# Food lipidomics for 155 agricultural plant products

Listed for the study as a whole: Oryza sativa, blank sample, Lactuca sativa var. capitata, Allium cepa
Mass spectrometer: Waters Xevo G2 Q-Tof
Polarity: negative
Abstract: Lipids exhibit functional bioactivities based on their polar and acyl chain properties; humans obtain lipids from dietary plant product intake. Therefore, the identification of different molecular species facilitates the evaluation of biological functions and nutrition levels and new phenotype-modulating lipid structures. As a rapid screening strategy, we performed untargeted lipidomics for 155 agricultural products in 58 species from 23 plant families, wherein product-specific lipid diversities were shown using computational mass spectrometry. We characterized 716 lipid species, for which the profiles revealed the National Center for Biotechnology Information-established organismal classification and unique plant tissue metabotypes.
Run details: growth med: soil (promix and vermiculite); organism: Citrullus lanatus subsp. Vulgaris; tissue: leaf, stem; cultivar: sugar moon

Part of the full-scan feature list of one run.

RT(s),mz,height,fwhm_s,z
304,972.519,7.1e2,2,-
304,997.713,3.6e2,3,-
304,982.517,4.3e2,4,-
304,946.599,2.3e2,3,-
305,1033.668,4.0e2,3,-
305,1045.700,3.9e2,3,1
305,1035.636,2.1e2,3,-
305,952.510,5.9e2,8,-
305,299.200,3.4e2,3,-
305,1006.497,3.4e2,2,-
305,959.511,2.5e2,2,-
305,850.606,2.5e2,2,-
305,1010.505,1.9e2,2,-
305,693.453,5.3e2,8,1
305,943.500,4.2e2,2,-
305,767.549,3.7e2,2,-
305,856.603,3.0e2,3,-
305,804.575,2.7e2,1,-
305,855.590,2.3e2,3,-
305,134.894,2.2e2,2,-
305,839.569,2.0e2,3,-
305,199.806,4.5e2,5,-
305,800.542,4.0e2,8,-
305,144.882,3.9e2,3,-
306,195.810,6.3e2,4,-
306,790.629,5.7e2,2,1
306,831.598,5.5e2,2,-
306,1111.501,3.3e2,3,1
306,926.600,3.2e2,2,-
306,121.041,2.6e2,4,-
306,840.582,7.2e2,5,1
306,1015.507,4.0e2,3,-
306,219.844,3.2e2,2,-
306,691.439,3.2e2,8,-
306,819.554,2.9e2,2,-
306,989.523,2.8e2,4,-
306,802.559,5.2e2,4,-
306,959.495,4.9e2,6,-
306,1085.500,4.7e2,3,-
306,137.009,3.0e2,2,-
306,876.671,2.4e2,2,-
306,987.504,6.8e2,2,-
306,669.457,5.6e2,7,-
306,828.583,4.6e2,7,-
306,1041.530,2.0e2,2,-
307,982.540,6.7e2,2,-
307,1068.504,4.2e2,2,-
307,824.561,2.6e2,3,-
307,961.508,6.0e2,4,-
307,695.467,3.7e2,4,-
307,760.632,3.0e2,2,-
307,485.282,2.1e2,3,-
307,843.592,6.5e2,9,-
307,1083.507,5.5e2,4,-
307,833.613,4.8e2,2,-
307,1037.520,3.7e2,4,-
307,804.565,3.0e2,3,-
307,995.533,2.9e2,5,-
307,1022.525,2.3e2,1,-
307,791.644,4.7e2,5,-
307,1013.555,3.9e2,2,-
307,322.712,2.7e2,2,-
308,299.206,4.9e2,2,-
308,764.620,3.1e2,4,-
308,1009.527,2.2e2,2,-
308,1011.569,7.0e2,5,-
308,776.614,3.6e2,3,-
308,841.570,3.3e2,3,-
308,801.544,2.3e2,3,-
308,1020.532,2.1e2,3,-
308,792.613,3.8e2,2,-
308,144.879,3.3e2,3,-
308,945.502,2.9e2,5,-
308,848.593,2.3e2,4,-
309,109.042,7.0e2,5,-
309,671.468,6.5e2,4,-
309,626.547,5.5e2,3,-
309,960.491,5.2e2,6,-
309,159.979,3.2e2,5,-
309,854.605,2.9e2,6,-
309,670.461,5.8e2,3,-
310,952.527,5.5e2,4,-
310,860.590,1.9e2,4,-
311,870.624,4.9e2,4,-
311,1456.224,4.5e2,3,-
312,690.569,7.2e2,7,-
312,979.544,6.3e2,5,-
312,1038.562,3.4e2,7,-
313,1002.549,4.2e2,3,-
313,1548.130,4.0e2,4,-
313,1061.565,4.0e2,8,-
313,320.715,3.4e2,6,-
313,1025.552,3.4e2,15,-
314,936.512,7.2e2,6,-
314,1075.709,6.3e2,6,1
314,1072.375,4.5e2,6,-
314,1034.548,3.0e2,7,-
314,1097.483,2.6e2,11,-
314,1046.547,1.9e2,10,-
315,983.531,6.9e2,11,-
315,1083.402,6.7e2,7,-
315,985.529,5.4e2,8,-
315,1073.388,5.3e2,7,-
315,1009.459,3.2e2,8,-
315,1069.377,3.1e2,8,-
315,144.884,2.4e2,10,-
315,124.051,2.3e2,11,-
315,257.820,2.2e2,7,-
316,1050.519,2.3e2,9,-
318,797.591,6.5e2,10,-
318,1017.556,5.1e2,11,-
318,1074.593,2.7e2,8,-
319,1022.518,6.1e2,11,-
319,992.545,4.8e2,9,1
319,1004.546,4.7e2,9,-
319,961.550,4.2e2,12,1
319,1033.572,3.8e2,4,-
319,1013.565,3.2e2,7,-
319,182.840,2.3e2,10,-
320,1003.655,5.4e2,9,-
320,1014.574,4.2e2,11,-
320,1057.563,3.9e2,11,-
320,299.205,3.1e2,5,-
320,1024.530,3.0e2,11,-
320,832.599,3.0e2,5,-
320,999.718,2.4e2,7,-
321,769.573,4.7e2,6,-
321,1049.515,4.3e2,9,-
321,1027.558,3.4e2,12,-
322,320.720,2.2e2,12,-
323,109.046,5.5e2,8,-
323,199.807,4.4e2,10,-
324,718.608,6.0e2,3,-
324,257.818,3.9e2,4,-
324,701.609,3.5e2,3,-
324,1036.567,2.3e2,4,-
324,896.618,5.8e2,3,-
324,840.583,3.5e2,7,-
324,772.586,2.1e2,3,-
325,717.598,7.0e2,5,-
325,884.645,5.1e2,6,-
325,671.463,4.4e2,6,-
325,693.458,3.4e2,4,-
325,101.934,3.4e2,2,-
325,996.575,3.3e2,4,-
325,773.573,2.0e2,4,-
325,690.576,5.2e2,3,-
325,873.696,5.1e2,3,-
325,692.588,3.3e2,3,-
325,144.882,2.9e2,5,-
325,897.625,3.7e2,2,-
325,829.587,3.4e2,1,-
325,987.543,2.5e2,2,-
325,691.429,2.3e2,3,-
325,121.041,2.3e2,2,-
325,840.572,3.9e2,4,-
325,857.600,3.0e2,2,-
325,784.595,2.8e2,2,-
325,914.628,2.4e2,2,-
325,770.579,2.2e2,4,-
325,819.658,2.2e2,2,-
326,802.560,4.9e2,3,-
326,951.536,4.8e2,2,-
326,856.614,3.6e2,1,-
326,854.595,3.5e2,2,-
326,781.608,3.1e2,2,-
326,882.650,3.0e2,4,-
326,986.648,3.0e2,2,-
326,929.510,2.1e2,2,-
326,1002.728,5.7e2,3,-
326,953.538,3.3e2,1,-
326,137.010,2.8e2,2,-
326,922.632,7.2e2,5,-
326,843.583,3.4e2,6,-
326,910.676,2.6e2,2,-
326,889.670,6.0e2,2,-
326,881.647,5.5e2,3,-
326,671.458,4.3e2,3,-
326,996.556,4.2e2,3,-
326,938.668,3.9e2,3,-
326,819.554,3.2e2,2,-
326,939.658,2.3e2,2,-
327,674.586,4.3e2,2,-
327,693.442,3.8e2,2,-
327,123.058,1.9e2,2,-
327,751.628,5.0e2,5,1
327,864.651,3.8e2,2,-
327,923.643,3.4e2,2,-
327,721.609,2.5e2,2,-
327,726.638,2.2e2,3,-
327,137.035,2.0e2,4,-
327,673.571,5.3e2,3,-
327,829.604,3.7e2,3,-
327,800.539,3.3e2,3,-
327,825.668,3.2e2,3,-
327,908.687,1.9e2,4,-
327,672.469,5.3e2,2,-
328,813.633,6.4e2,4,-
328,670.459,3.3e2,3,-
328,750.632,2.9e2,2,-
328,763.616,2.7e2,2,-
328,1003.746,2.6e2,4,-
328,858.597,2.1e2,3,-
328,868.601,7.3e2,5,-
328,127.051,2.6e2,3,-
328,909.695,2.5e2,3,-
328,691.435,4.3e2,1,-
328,941.532,4.3e2,3,-
328,889.661,4.2e2,2,1
328,882.631,3.8e2,2,-
328,137.014,2.8e2,3,-
328,721.632,2.4e2,2,-
328,927.494,3.0e2,2,-
329,694.530,3.1e2,3,-
329,858.620,2.8e2,2,-
329,668.617,2.6e2,2,-
329,1050.726,5.5e2,2,-
329,672.561,5.1e2,2,-
329,493.465,4.5e2,3,-
329,985.628,4.4e2,2,-
329,881.636,6.3e2,3,-
329,299.204,4.6e2,3,-
329,784.606,2.5e2,2,-
329,942.527,1.9e2,2,-
329,801.597,7.0e2,3,-
329,1049.712,3.6e2,1,-
329,1003.720,2.8e2,2,-
330,667.615,3.8e2,1,-
330,1000.727,4.8e2,4,-
330,797.588,4.6e2,1,-
330,320.715,3.2e2,3,-
330,830.585,2.4e2,3,-
330,828.587,5.0e2,2,-
330,954.663,3.9e2,4,1
330,898.612,2.4e2,2,-
330,1000.743,4.5e2,3,-
330,681.562,4.0e2,4,-
330,783.587,3.9e2,4,-
330,661.419,3.8e2,2,-
331,559.476,7.3e2,2,1
331,1088.722,3.6e2,1,-
331,1063.688,3.0e2,4,-
331,858.706,2.3e2,3,-
331,867.627,7.3e2,3,-
331,803.570,2.8e2,8,-
331,137.011,2.7e2,11,-
332,159.979,2.1e2,6,-
333,987.556,7.2e2,7,-
333,1049.504,5.1e2,5,-
333,1003.569,4.6e2,7,-
333,200.865,2.3e2,6,-
333,981.560,2.2e2,8,1
333,1038.587,2.2e2,5,-
334,1014.551,4.6e2,4,-
334,1425.985,3.8e2,4,-
334,182.839,3.8e2,6,-
334,1011.560,3.6e2,4,-
334,895.682,2.9e2,10,-
334,1028.554,2.8e2,5,1
334,1038.471,2.8e2,4,-
334,1018.575,2.4e2,5,-
335,219.845,5.7e2,8,-
335,961.541,4.8e2,7,-
335,938.798,3.8e2,4,-
335,985.546,3.5e2,7,-
335,931.522,3.3e2,8,-
335,967.533,2.5e2,6,-
335,998.576,2.2e2,10,-
335,969.529,2.0e2,5,-
335,1069.392,2.0e2,2,-
336,686.625,3.2e2,6,-
336,830.583,2.0e2,4,-
337,1007.546,5.6e2,5,-
337,134.895,2.8e2,11,-
337,692.443,2.4e2,9,-
337,121.043,2.4e2,8,-
338,199.806,3.3e2,8,-
339,195.812,6.0e2,5,-
340,843.596,3.7e2,14,-
341,142.883,4.6e2,17,-
343,860.475,6.1e2,6,-
343,713.611,4.4e2,7,-
343,671.462,3.8e2,10,-
343,768.644,3.4e2,7,-
343,299.207,2.8e2,13,-
345,810.609,6.3e2,9,-
345,984.697,5.7e2,7,-
345,976.745,4.7e2,8,1
346,924.540,2.9e2,5,-
346,670.459,2.7e2,5,-
346,958.711,2.6e2,11,-
346,886.661,2.5e2,9,-
346,955.727,6.8e2,3,-
346,1079.749,5.6e2,5,1
346,956.711,3.4e2,5,-
347,1051.745,3.9e2,5,-
347,923.577,3.8e2,4,-
348,124.053,4.9e2,5,-
348,1029.707,3.8e2,1,-
348,981.720,3.6e2,4,-
348,322.718,2.7e2,21,-
348,959.713,2.4e2,3,-
348,765.626,4.7e2,4,-
348,121.040,4.6e2,3,-
348,1187.713,3.1e2,2,-
348,1076.760,3.0e2,5,-
348,925.561,2.6e2,3,-
349,869.637,5.9e2,4,-
349,814.621,4.9e2,5,-
349,1141.737,4.8e2,2,-
349,840.585,4.1e2,3,-
349,1064.717,3.7e2,4,-
349,875.627,2.2e2,2,-
349,975.709,2.0e2,3,-
349,1090.727,3.8e2,6,1
349,148.050,2.6e2,14,-
349,1126.696,1.9e2,2,-
350,939.533,6.0e2,11,-
350,873.629,5.0e2,3,-
350,691.439,3.0e2,2,-
350,320.719,1.9e2,3,-
350,1063.700,4.8e2,7,-
350,869.651,4.4e2,5,-
350,1066.729,2.1e2,2,-
350,106.042,3.1e2,5,-
350,985.698,2.2e2,3,-
350,976.745,2.1e2,2,-
350,898.641,6.4e2,4,1
350,766.624,4.5e2,1,-
350,137.033,2.2e2,4,-
351,802.582,4.5e2,2,-
351,545.463,3.6e2,4,-
351,886.651,2.8e2,2,-
351,299.201,4.7e2,3,-
351,672.465,3.9e2,3,-
351,199.806,2.9e2,5,-
351,797.623,2.7e2,3,-
351,874.639,5.4e2,2,-
351,197.806,4.1e2,2,-
351,955.531,2.9e2,2,-
351,134.896,2.2e2,5,-
352,693.451,4.7e2,6,-
352,766.666,2.5e2,2,-
352,1069.708,2.3e2,2,-
352,691.429,2.3e2,2,-
352,940.546,2.2e2,1,-
352,699.629,5.8e2,5,-
352,801.614,3.3e2,1,-
352,121.039,2.3e2,4,-
352,130.041,2.3e2,5,-
352,1007.738,2.0e2,3,-
352,874.645,6.8e2,2,1
352,951.513,4.7e2,5,1
352,721.631,3.5e2,3,-
352,770.650,3.0e2,2,-
352,768.659,2.5e2,3,-
353,683.644,6.3e2,3,-
353,695.468,5.6e2,5,-
353,951.499,3.1e2,2,-
353,886.667,5.8e2,1,-
353,768.649,3.7e2,2,-
353,828.570,3.6e2,3,-
353,814.619,2.7e2,2,-
353,1071.700,2.2e2,2,1
353,772.658,2.2e2,2,-
353,123.056,3.2e2,2,-
353,1002.757,3.2e2,3,1
353,798.612,3.1e2,1,-
353,797.605,2.3e2,2,-
353,848.634,6.6e2,4,-
353,896.664,3.2e2,3,-
353,716.636,3.0e2,2,-
353,860.676,2.0e2,2,-
354,870.632,4.3e2,3,-
354,159.975,2.2e2,4,-
354,133.041,2.2e2,3,-
354,747.640,2.8e2,2,-
354,953.734,2.2e2,7,-
354,299.202,4.5e2,2,-
354,895.672,3.7e2,5,-
354,750.649,3.3e2,3,-
354,766.651,2.8e2,3,-
354,917.720,2.8e2,3,-
354,1097.724,2.2e2,4,-
355,888.667,6.5e2,5,-
355,1055.744,3.5e2,5,1
355,320.716,2.2e2,6,-
356,749.646,4.4e2,4,-
356,782.616,4.0e2,2,-
356,724.645,3.2e2,4,-
356,122.036,2.1e2,4,-
356,868.594,6.3e2,6,-
356,762.591,5.3e2,6,-
356,199.807,4.5e2,6,-
356,840.584,3.8e2,3,-
357,781.612,4.8e2,6,-
357,889.677,3.6e2,5,-
357,852.693,2.3e2,4,-
357,1012.682,1.9e2,4,-
357,890.674,4.9e2,6,-
